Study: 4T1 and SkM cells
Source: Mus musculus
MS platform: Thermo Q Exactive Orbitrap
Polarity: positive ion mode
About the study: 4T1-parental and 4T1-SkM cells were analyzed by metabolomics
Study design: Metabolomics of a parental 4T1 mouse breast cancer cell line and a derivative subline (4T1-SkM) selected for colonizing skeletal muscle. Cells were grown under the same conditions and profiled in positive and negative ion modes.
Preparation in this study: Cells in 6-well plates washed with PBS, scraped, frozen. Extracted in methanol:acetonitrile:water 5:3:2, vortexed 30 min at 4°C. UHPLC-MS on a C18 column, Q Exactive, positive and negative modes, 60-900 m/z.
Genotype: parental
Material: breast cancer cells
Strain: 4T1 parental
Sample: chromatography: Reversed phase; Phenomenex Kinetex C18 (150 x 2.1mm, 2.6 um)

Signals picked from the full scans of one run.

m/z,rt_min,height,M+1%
217.162,2.17,3.8e3,-
130.035,2.17,2.3e3,-
259.115,2.17,1.9e3,-
258.206,2.17,1.8e3,-
332.279,2.17,3.6e5,18
354.261,2.17,9.4e4,20
376.306,2.17,3.4e4,-
310.235,2.17,3.3e4,-
398.287,2.17,1.1e4,24
270.242,2.17,9.5e3,-
106.086,2.17,5.6e3,-
314.269,2.17,3.9e3,-
260.222,2.17,3.7e3,-
198.004,2.17,3.1e3,-
327.253,2.17,2.8e3,-
345.263,2.17,2.5e3,-
230.211,2.18,2.4e4,-
209.154,2.18,2.2e4,-
274.237,2.18,1.6e4,-
299.258,2.18,1.0e4,-
279.159,2.18,6.2e3,-
149.023,2.18,4.4e3,-
317.269,2.18,3.7e3,-
352.321,2.18,3.2e3,-
212.201,2.18,2.7e3,-
333.204,2.18,2.0e3,-
321.146,2.18,1.9e3,-
293.209,2.18,1.7e3,-
169.170,2.18,1.6e3,-
182.009,2.19,1.8e4,-
186.185,2.19,1.5e4,10
96.922,2.19,8.6e3,-
233.078,2.19,8.1e3,-
180.081,2.19,5.1e3,-
174.128,2.19,5.0e3,-
261.131,2.19,4.8e3,-
231.120,2.19,3.9e3,-
215.125,2.19,3.0e3,-
123.972,2.19,2.7e3,-
215.089,2.19,2.5e3,-
218.108,2.19,2.5e3,-
213.978,2.19,2.1e3,-
129.139,2.19,1.9e3,-
199.991,2.19,1.9e3,-
342.861,2.19,1.7e3,-
130.522,2.19,1.7e3,-
160.097,2.19,1.6e3,-
214.150,2.19,1.5e3,-
244.227,2.20,1.5e5,15
259.152,2.20,2.6e3,-
84.066,2.20,2.5e3,-
321.204,2.20,1.8e3,-
500.277,2.21,1.4e4,28
365.277,2.21,1.8e3,-
255.232,2.22,1.2e4,-
344.299,2.22,4.7e3,-
257.099,2.22,3.2e3,-
342.300,2.22,2.3e3,-
280.264,2.22,1.6e3,-
124.923,2.22,1.6e3,-
329.287,2.22,1.6e3,-
272.222,2.23,4.8e4,-
303.232,2.23,5.2e3,-
319.225,2.23,4.5e3,-
294.939,2.23,1.6e3,-
271.227,2.23,5.5e3,-
198.185,2.23,4.9e3,-
197.154,2.23,3.4e3,-
266.211,2.23,2.1e3,-
332.279,2.24,8.8e4,18
376.306,2.24,4.0e4,19
354.261,2.24,2.0e4,-
209.154,2.24,1.9e4,-
398.288,2.24,1.1e4,-
267.172,2.25,1.1e5,-
343.296,2.25,1.5e4,-
111.039,2.25,8.7e3,-
102.034,2.25,5.5e3,-
286.238,2.25,3.5e3,-
351.193,2.25,2.8e3,-
226.216,2.25,2.6e3,-
321.241,2.25,2.3e3,-
291.193,2.25,2.2e3,-
492.302,2.25,2.2e3,-
361.306,2.25,2.0e3,-
123.049,2.25,1.6e3,-
338.342,2.26,4.1e5,25
365.136,2.26,1.3e4,-
330.264,2.26,1.0e4,-
335.219,2.26,9.9e3,-
312.326,2.26,6.8e3,-
313.237,2.26,5.6e3,-
200.201,2.27,1.4e5,13
163.075,2.27,1.2e4,-
343.154,2.27,6.4e3,-
118.032,2.27,3.0e3,-
317.280,2.27,2.8e3,-
315.235,2.28,4.2e3,-
352.321,2.28,2.4e3,-
399.251,2.29,4.5e4,26
102.034,2.29,3.9e3,-
427.353,2.29,2.2e3,-
140.082,2.29,3.4e3,-
409.183,2.29,2.0e3,-
126.066,2.29,1.6e3,-
279.159,2.30,1.6e5,17
301.141,2.30,1.1e5,19
149.023,2.30,7.6e4,-
190.050,2.30,1.4e4,-
317.115,2.31,1.0e5,-
205.086,2.31,1.1e4,-
324.217,2.31,1.1e4,-
394.874,2.31,2.3e3,-
422.308,2.31,2.1e3,-
300.289,2.31,2.0e3,-
194.096,2.31,2.0e3,-
74.071,2.32,7.3e3,-
125.084,2.32,5.7e3,-
305.172,2.32,2.0e3,-
193.159,2.32,1.8e3,-
321.166,2.33,1.1e4,-
214.217,2.33,5.4e3,-
399.358,2.33,1.5e3,-
352.306,2.34,3.7e3,-
357.261,2.34,2.2e3,-
326.196,2.34,3.9e4,-
316.285,2.34,2.9e4,-
303.180,2.34,2.7e4,-
360.311,2.34,1.9e4,-
291.253,2.34,8.3e3,-
313.235,2.34,7.7e3,-
346.295,2.34,6.8e3,-
353.139,2.34,5.3e3,-
302.269,2.35,4.4e4,16
84.057,2.35,1.8e4,-
247.227,2.35,1.2e4,-
240.232,2.35,5.5e3,-
269.209,2.35,3.4e3,-
370.332,2.35,2.6e3,-
258.243,2.36,4.6e4,14
324.251,2.36,1.1e4,-
288.253,2.36,8.1e3,-
283.263,2.36,5.6e3,-
332.279,2.36,5.4e3,-
349.177,2.36,3.4e3,-
299.258,2.36,3.3e3,-
328.275,2.36,3.1e3,-
462.861,2.36,2.3e3,-
216.923,2.36,2.0e3,-
307.212,2.36,1.8e3,-
364.357,2.36,1.5e3,-
766.530,2.37,2.9e3,-
182.009,2.37,1.7e3,-
272.258,2.38,1.2e4,-
678.479,2.38,8.1e3,-
722.505,2.38,4.1e3,-
723.508,2.38,3.3e3,-
683.434,2.38,2.5e3,-
182.962,2.38,2.0e3,-
256.263,2.38,1.9e3,-
79.990,2.39,2.6e4,-
74.071,2.39,1.1e4,-
634.452,2.39,8.2e3,-
81.988,2.39,3.4e3,-
85.076,2.39,2.9e3,-
98.919,2.39,2.5e3,-
127.123,2.39,2.2e3,-
127.050,2.39,1.6e3,-
132.003,2.40,1.2e4,-
158.964,2.40,8.8e3,-
590.426,2.40,7.7e3,-
256.152,2.40,2.2e3,-
546.400,2.40,8.3e3,40
125.084,2.40,6.9e3,-
502.373,2.40,5.5e3,-
507.329,2.40,4.7e3,-
206.886,2.40,2.5e3,-
87.100,2.40,2.4e3,-
83.085,2.40,1.9e3,-
89.071,2.40,1.7e3,-
108.949,2.40,1.7e3,-
123.972,2.40,1.6e3,-
105.104,2.40,1.5e3,-
337.143,2.41,2.8e4,-
173.079,2.41,9.7e3,-
245.136,2.41,5.3e3,-
463.303,2.41,5.2e3,-
419.276,2.41,5.0e3,-
172.115,2.41,4.8e3,-
458.347,2.41,4.5e3,-
427.353,2.41,2.9e3,-
254.248,2.41,2.8e3,-
65.019,2.41,2.3e3,-
147.977,2.41,2.1e3,-
135.117,2.41,1.7e3,-
179.093,2.42,1.1e4,-
172.133,2.42,2.6e3,-
214.216,2.43,5.6e4,-
206.190,2.43,2.2e3,-
206.138,2.43,2.1e3,-
